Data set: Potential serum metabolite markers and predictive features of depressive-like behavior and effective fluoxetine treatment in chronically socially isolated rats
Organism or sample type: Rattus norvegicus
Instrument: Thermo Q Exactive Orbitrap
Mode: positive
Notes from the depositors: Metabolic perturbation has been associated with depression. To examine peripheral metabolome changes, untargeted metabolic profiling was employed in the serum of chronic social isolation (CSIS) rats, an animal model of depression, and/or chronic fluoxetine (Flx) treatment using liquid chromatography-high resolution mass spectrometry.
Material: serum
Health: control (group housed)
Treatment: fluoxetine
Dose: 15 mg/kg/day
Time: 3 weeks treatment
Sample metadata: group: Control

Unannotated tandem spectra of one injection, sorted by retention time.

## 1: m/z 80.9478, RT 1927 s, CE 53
| m/z | Intensity [%] |
| ----- | ----- |
| 52.7705 | 4 |
| 53.9978 | 11 |
| 54.0344 | 100 |
| 68.3478 | 5 |
| 75.4489 | 5 |

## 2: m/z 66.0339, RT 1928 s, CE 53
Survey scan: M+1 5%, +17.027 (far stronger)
| m/z | Intensity [%] |
| ----- | ----- |
| 56.5105 | 14 |
| 60.3136 | 16 |
| 62.9110 | 14 |
| 66.0342 | 100 |

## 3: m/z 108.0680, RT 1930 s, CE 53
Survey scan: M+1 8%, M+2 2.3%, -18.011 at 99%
| m/z | Intensity [%] |
| ----- | ----- |
| 52.9936 | 82 |
| 58.8858 | 69 |
| 70.6897 | 67 |
| 77.9613 | 100 |
| 85.1218 | 78 |

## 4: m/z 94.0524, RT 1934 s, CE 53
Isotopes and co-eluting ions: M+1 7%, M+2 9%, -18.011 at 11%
| m/z | Intensity [%] |
| ----- | ----- |
| 53.0875 | 60 |
| 53.9983 | 76 |
| 54.0344 | 100 |
| 63.6603 | 70 |
| 66.4570 | 71 |
| 71.5023 | 61 |
| 72.4474 | 97 |
| 79.5342 | 62 |
| 83.3286 | 66 |

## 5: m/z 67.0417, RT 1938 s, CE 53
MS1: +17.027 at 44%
| m/z | Intensity [%] |
| ----- | ----- |
| 50.1406 | 93 |
| 52.6538 | 89 |
| 55.9554 | 100 |
| 57.3453 | 86 |

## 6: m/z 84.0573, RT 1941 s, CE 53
| m/z | Intensity [%] |
| ----- | ----- |
| 56.0500 | 100 |
| 74.9109 | 42 |

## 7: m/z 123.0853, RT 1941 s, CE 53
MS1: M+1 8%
| m/z | Intensity [%] |
| ----- | ----- |
| 66.0220 | 10 |
| 80.0498 | 17 |
| 88.1015 | 10 |
| 123.0859 | 100 |

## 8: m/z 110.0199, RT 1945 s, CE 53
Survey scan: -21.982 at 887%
| m/z | Intensity [%] |
| ----- | ----- |
| 67.1021 | 100 |
| 79.9007 | 97 |

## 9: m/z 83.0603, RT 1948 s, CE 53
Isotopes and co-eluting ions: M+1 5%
| m/z | Intensity [%] |
| ----- | ----- |
| 83.0606 | 100 |

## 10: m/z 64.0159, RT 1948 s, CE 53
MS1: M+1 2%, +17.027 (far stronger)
| m/z | Intensity [%] |
| ----- | ----- |
| 56.2847 | 75 |
| 64.0186 | 100 |

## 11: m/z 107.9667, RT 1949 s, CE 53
| m/z | Intensity [%] |
| ----- | ----- |
| 52.7178 | 60 |
| 55.1097 | 59 |
| 56.8281 | 51 |
| 62.5050 | 64 |
| 64.4376 | 60 |
| 69.9425 | 59 |
| 78.8364 | 65 |
| 91.9508 | 100 |
| 98.6838 | 63 |
| 100.0621 | 79 |

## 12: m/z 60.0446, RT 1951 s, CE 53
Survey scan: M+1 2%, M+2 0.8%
| m/z | Intensity [%] |
| ----- | ----- |
| 53.3665 | 1 |
| 60.0449 | 100 |
